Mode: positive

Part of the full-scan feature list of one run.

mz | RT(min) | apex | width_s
160.971 | 8.36 | 7.0e0 | 5
101.041 | 8.37 | 7.1e0 | 3
159.956 | 8.38 | 2.1e1 | 4
139.033 | 8.38 | 1.4e1 | 5
143.961 | 8.39 | 2.3e1 | 8
127.960 | 8.39 | 8.0e0 | 5
141.961 | 8.41 | 7.2e1 | 6
113.015 | 8.41 | 1.5e1 | 4
113.967 | 8.42 | 4.8e1 | 7
130.006 | 8.42 | 1.2e1 | 4
143.037 | 8.42 | 8.1e0 | 4
101.084 | 8.43 | 7.1e0 | 3
148.963 | 8.43 | 6.1e0 | 4
101.515 | 8.43 | 5.1e0 | 4
254.944 | 8.43 | 4.1e0 | 3
158.000 | 8.44 | 2.1e1 | 3
140.957 | 8.44 | 1.1e1 | 4
114.034 | 8.45 | 4.1e0 | 3
201.006 | 8.46 | 1.1e1 | 4
114.970 | 8.46 | 8.1e0 | 5
129.032 | 8.46 | 5.3e0 | 5
304.883 | 8.47 | 1.4e1 | 4
110.526 | 8.47 | 6.7e0 | 4
100.508 | 8.48 | 2.7e1 | 8
111.978 | 8.48 | 1.7e1 | 5
174.960 | 8.49 | 7.1e0 | 10
113.019 | 8.50 | 1.7e1 | 7
153.982 | 8.50 | 1.0e1 | 5
111.520 | 8.51 | 3.0e1 | 3
143.969 | 8.51 | 1.9e1 | 4
144.987 | 8.52 | 1.0e1 | 5
117.963 | 8.52 | 4.1e0 | 5
158.008 | 8.53 | 2.7e1 | 5
115.968 | 8.53 | 1.9e1 | 4
153.977 | 8.53 | 1.5e1 | 7
110.521 | 8.53 | 9.1e0 | 5
190.970 | 8.54 | 3.0e0 | 4
119.056 | 8.55 | 1.0e1 | 3
101.044 | 8.55 | 9.5e0 | 4
147.966 | 8.55 | 9.4e0 | 6
257.942 | 8.55 | 4.1e0 | 3
110.017 | 8.56 | 5.3e1 | 8
112.520 | 8.57 | 1.8e1 | 4
112.956 | 8.57 | 9.4e0 | 4
208.939 | 8.59 | 8.1e0 | 5
101.005 | 8.62 | 5.1e0 | 4
112.020 | 8.63 | 8.1e1 | 5
110.019 | 8.63 | 6.1e1 | 22
113.965 | 8.63 | 5.5e1 | 8
147.963 | 8.63 | 1.2e1 | 5
129.036 | 8.64 | 4.1e0 | 3
111.521 | 8.65 | 3.0e1 | 6
117.957 | 8.66 | 1.3e1 | 4
100.011 | 8.66 | 1.0e1 | 4
124.959 | 8.66 | 7.1e0 | 4
182.985 | 8.67 | 4.3e1 | 10
236.939 | 8.67 | 2.1e1 | 6
131.963 | 8.67 | 6.1e0 | 4
275.887 | 8.68 | 1.1e1 | 6
112.945 | 8.68 | 5.1e0 | 5
141.961 | 8.68 | 6.4e1 | 6
109.020 | 8.70 | 6.1e0 | 6
113.054 | 8.70 | 5.1e0 | 5
146.949 | 8.70 | 3.0e0 | 5
113.968 | 8.71 | 4.9e1 | 7
184.990 | 8.71 | 4.7e1 | 4
112.953 | 8.71 | 1.0e1 | 4
115.968 | 8.72 | 1.3e1 | 4
165.985 | 8.73 | 1.5e1 | 8
155.977 | 8.73 | 5.1e0 | 4
130.011 | 8.74 | 1.3e1 | 5
114.968 | 8.74 | 1.2e1 | 5
221.040 | 8.74 | 5.1e0 | 4
159.964 | 8.75 | 3.5e1 | 12
100.011 | 8.76 | 1.1e1 | 4
143.967 | 8.77 | 1.7e1 | 5
153.958 | 8.77 | 9.1e0 | 4
102.092 | 8.79 | 6.1e0 | 2
210.939 | 8.79 | 5.7e0 | 5
111.977 | 8.79 | 1.6e1 | 13
112.017 | 8.80 | 8.6e1 | 5
110.525 | 8.81 | 1.1e1 | 4
159.969 | 8.82 | 3.5e1 | 4
242.878 | 8.82 | 8.1e0 | 3
139.989 | 8.83 | 2.6e1 | 11
149.958 | 8.84 | 1.6e1 | 5
115.962 | 8.84 | 1.4e1 | 4
187.983 | 8.85 | 1.0e1 | 5
117.932 | 8.85 | 7.4e0 | 5
156.978 | 8.86 | 2.6e1 | 4
113.016 | 8.86 | 1.4e1 | 3
115.966 | 8.87 | 1.3e1 | 5
172.981 | 8.89 | 2.6e1 | 6
100.008 | 8.89 | 8.8e0 | 5
113.967 | 8.90 | 5.6e1 | 7
140.991 | 8.92 | 1.3e1 | 8
160.975 | 8.92 | 1.0e1 | 6
149.954 | 8.93 | 2.4e1 | 8
111.523 | 8.94 | 2.6e1 | 8
145.942 | 8.94 | 1.5e1 | 5
